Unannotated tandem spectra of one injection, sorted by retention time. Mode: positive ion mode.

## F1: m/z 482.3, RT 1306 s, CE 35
- > 60 %: 372.3,446.3
- 25–60 %: 464.2
- 5–25 %: 303.3,304.2,371.3,428.2,445.7

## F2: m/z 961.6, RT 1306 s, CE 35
- > 60 %: 895.5
- 25–60 %: 576.4,701.8,723.4,794.9,929.3
- 5–25 %: 491.1,716.5,749.3,829.5

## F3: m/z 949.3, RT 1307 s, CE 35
- > 60 %: 883.0,914.0
- 25–60 %: 704.4,719.1
- 5–25 %: 749.6,931.0

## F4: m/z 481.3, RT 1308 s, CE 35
- > 60 %: 371.3,445.2
- 25–60 %: 463.3
- 5–25 %: 303.2,427.2
- ≤ 5 %: 462.6

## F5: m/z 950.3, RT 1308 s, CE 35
- > 60 %: 931.6,932.6
- 25–60 %: 788.1,807.3,829.3,913.8
- 5–25 %: 479.4,656.1,821.1,838.9,857.2,858.4,908.9,917.0
- ≤ 5 %: 679.4

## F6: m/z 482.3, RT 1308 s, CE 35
- > 60 %: 372.2,446.3
- 25–60 %: 464.2
- 5–25 %: 304.2,371.5,428.2,454.2,472.6
- ≤ 5 %: 303.1,400.0,410.3

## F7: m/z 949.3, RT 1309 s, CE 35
- > 60 %: 686.3,832.7
- 25–60 %: 479.3,620.2,787.2
- 5–25 %: 311.1,514.6,723.5

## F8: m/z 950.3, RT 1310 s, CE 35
- > 60 %: 704.4,817.8,892.3,929.9
- 25–60 %: 479.1,480.2,537.4,739.2,747.7,900.5,932.4
- 5–25 %: 310.1,678.3,695.9,906.4

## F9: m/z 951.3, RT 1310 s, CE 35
- > 60 %: 855.6
- 25–60 %: 476.6,642.7,712.3,884.0,913.3,926.5,928.8
- 5–25 %: 391.4,683.0,788.9,823.9,919.2

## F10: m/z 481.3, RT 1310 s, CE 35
- > 60 %: 371.3,445.1
- 25–60 %: 463.1
- 5–25 %: 303.2,427.2

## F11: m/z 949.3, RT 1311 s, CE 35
- > 60 %: 931.0
- 25–60 %: 311.2,355.4,787.0,840.7
- 5–25 %: 681.2,743.4,905.6

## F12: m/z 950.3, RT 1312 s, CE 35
- > 60 %: 893.7,910.4,918.1,932.3,937.8
- 25–60 %: 309.2,479.1,694.2,915.4,934.4
- 5–25 %: 389.6,696.5,702.4,740.4,886.1,900.4,914.2
- ≤ 5 %: 341.3,401.1

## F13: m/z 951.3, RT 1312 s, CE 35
- > 60 %: 617.9,789.3,914.5
- 25–60 %: 713.5,720.5,843.8,867.8,934.5
- 5–25 %: 386.8,556.4,704.7,708.2,802.8,822.5,873.9,923.5,933.4

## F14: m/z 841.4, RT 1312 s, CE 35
- > 60 %: 679.2,684.1,809.2
- 25–60 %: 522.2,626.3,643.1,647.3,652.2
- 5–25 %: 401.1,464.2,490.2,603.2,611.2,629.2,661.2,670.1,791.3,805.0,823.2
- ≤ 5 %: 508.1

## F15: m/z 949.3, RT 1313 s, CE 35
- > 60 %: 389.2,916.1
- 25–60 %: 592.5,634.4,696.2,798.2,840.2,842.2,899.1
- 5–25 %: 479.1,905.4

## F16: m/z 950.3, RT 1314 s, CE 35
- > 60 %: 918.1,931.9
- 25–60 %: 368.2,431.1,724.3,903.5
- 5–25 %: 480.0,523.7,597.1,788.0

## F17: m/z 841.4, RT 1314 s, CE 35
- > 60 %: 647.1,679.1,684.1,809.3
- 25–60 %: 626.3,643.1,652.2
- 5–25 %: 464.2,490.1,522.1,603.2,611.1,629.1,670.0,791.1,805.0,823.2
- ≤ 5 %: 507.9,749.1

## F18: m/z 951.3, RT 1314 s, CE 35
- > 60 %: 565.7,859.2,907.4,933.9
- 25–60 %: 334.9,499.5,857.3,859.8
- 5–25 %: 660.2,775.3,878.7

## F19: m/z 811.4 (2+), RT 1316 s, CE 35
- > 60 %: 736.7
- 25–60 %: 680.2,737.4
- 5–25 %: 666.4,681.0,723.0,727.8,788.5,793.9,1066.5,1164.6,1165.5,1222.6
- ≤ 5 %: 728.5,793.2,994.4,995.4,1065.5,1166.5,1221.6

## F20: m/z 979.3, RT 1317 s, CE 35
- > 60 %: 946.3,947.9
- 25–60 %: 909.2,913.8,918.0,925.4,933.9,963.0,963.8
- 5–25 %: 389.3,476.2,479.2,492.2,774.7,819.7,829.3,913.0,914.5

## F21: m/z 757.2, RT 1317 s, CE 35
- > 60 %: 347.1
- 5–25 %: 332.1,389.2
- ≤ 5 %: 491.2,739.0

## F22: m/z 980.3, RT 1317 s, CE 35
- > 60 %: 958.7,966.3
- 25–60 %: 583.4,948.3,963.4
- 5–25 %: 322.3,359.2,422.6,496.3,528.3,534.2,564.5,641.1,678.6,776.3,800.4,818.7,851.2,952.6
- ≤ 5 %: 962.1

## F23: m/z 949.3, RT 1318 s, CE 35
- > 60 %: 493.1
- 25–60 %: 578.4,623.4,868.1
- 5–25 %: 536.0,696.6,733.1,773.2,795.0,812.2,867.4

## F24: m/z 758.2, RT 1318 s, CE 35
- > 60 %: 347.1,348.2
- 5–25 %: 332.0,333.1,389.1,390.2,510.0,575.4,584.6,734.6,739.9
- ≤ 5 %: 492.1,518.5,724.5,731.0,748.4

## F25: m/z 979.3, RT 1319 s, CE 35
- > 60 %: 946.6
- 25–60 %: 657.5
- 5–25 %: 309.3,803.0

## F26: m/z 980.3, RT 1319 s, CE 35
- > 60 %: 824.2,907.3
- 25–60 %: 521.4,673.5,818.5,948.3
- 5–25 %: 365.0,390.5,449.4,478.8,641.0,686.3,804.8,808.1,849.1,934.1,962.3

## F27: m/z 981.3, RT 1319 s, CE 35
- > 60 %: 857.1,958.9
- 25–60 %: 801.1,878.9
- 5–25 %: 339.4,389.3,443.1,480.3,596.3,632.2,642.9,648.4,668.2,819.1,835.1,919.6
- ≤ 5 %: 752.2,861.3

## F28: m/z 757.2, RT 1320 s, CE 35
- > 60 %: 347.1
- 5–25 %: 332.2,389.0
- ≤ 5 %: 738.9

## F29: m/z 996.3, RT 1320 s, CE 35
- > 60 %: 740.2,842.2
- 25–60 %: 978.3
- 5–25 %: 483.5,524.3,554.3,638.7,766.2,916.3

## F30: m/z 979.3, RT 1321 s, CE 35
- > 60 %: 488.2

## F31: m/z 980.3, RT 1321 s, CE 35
- > 60 %: 359.1,962.3
- 25–60 %: 320.9,389.3,390.0,479.2,524.2,681.0,682.3,794.2,795.3,817.9,894.1,947.6,948.3
- 5–25 %: 339.2,346.1,347.3,480.2,601.3,641.3,766.4

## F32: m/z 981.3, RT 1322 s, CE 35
- > 60 %: 773.0,952.3
- 25–60 %: 657.5,807.9,811.0
- 5–25 %: 332.0,390.0,639.6,654.4,785.1,810.1,833.1,835.1,914.5
- ≤ 5 %: 937.6

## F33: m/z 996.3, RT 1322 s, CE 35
- > 60 %: 848.9,909.7,921.9
- 25–60 %: 438.1,613.2

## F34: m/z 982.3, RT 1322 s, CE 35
- > 60 %: 761.4,949.9,951.4
- 25–60 %: 875.3,922.7
- 5–25 %: 731.2,948.6

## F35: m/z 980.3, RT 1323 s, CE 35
- > 60 %: 553.5,962.3
- 25–60 %: 342.2,848.3,927.6,944.4,948.4,955.0
- 5–25 %: 480.4,641.1,779.3,936.3

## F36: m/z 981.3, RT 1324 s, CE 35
- > 60 %: 936.0
- 25–60 %: 390.0,479.0,696.4,815.0,826.7,963.1,963.8
- 5–25 %: 313.2,480.3,599.3,700.3,728.3,731.5,768.0,802.5,852.2,878.6,901.6,931.6
- ≤ 5 %: 531.2,839.8,949.5

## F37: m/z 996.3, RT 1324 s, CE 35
- > 60 %: 385.0,472.3,681.3,952.5
- 25–60 %: 432.3,628.6,654.9,776.5
- 5–25 %: 834.4

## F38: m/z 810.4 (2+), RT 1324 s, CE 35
- > 60 %: 736.5
- 25–60 %: 680.0
- 5–25 %: 665.8,666.4,722.6,737.5,788.1,1065.5,1066.5,1164.5,1165.6,1221.5
- ≤ 5 %: 308.3,727.7,793.1,1222.7

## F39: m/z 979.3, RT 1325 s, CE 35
- > 60 %: 754.0,817.4

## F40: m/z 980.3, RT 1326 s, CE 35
- > 60 %: 921.3,963.9
- 25–60 %: 706.4,804.4,810.5,811.2,818.6
- 5–25 %: 339.1,356.0,386.6,480.1,525.2,603.2,673.2,695.1,703.9,714.1,783.1,829.9,877.6,899.3,900.9,908.5,966.6

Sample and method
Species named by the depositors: Spinacia oleracea
Mass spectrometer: LTQ-FT (Thermo Fisher Scientific)
Sample: organism: Spinacia oleracea; tissue: leaf; cultivar: Kanaji
Project: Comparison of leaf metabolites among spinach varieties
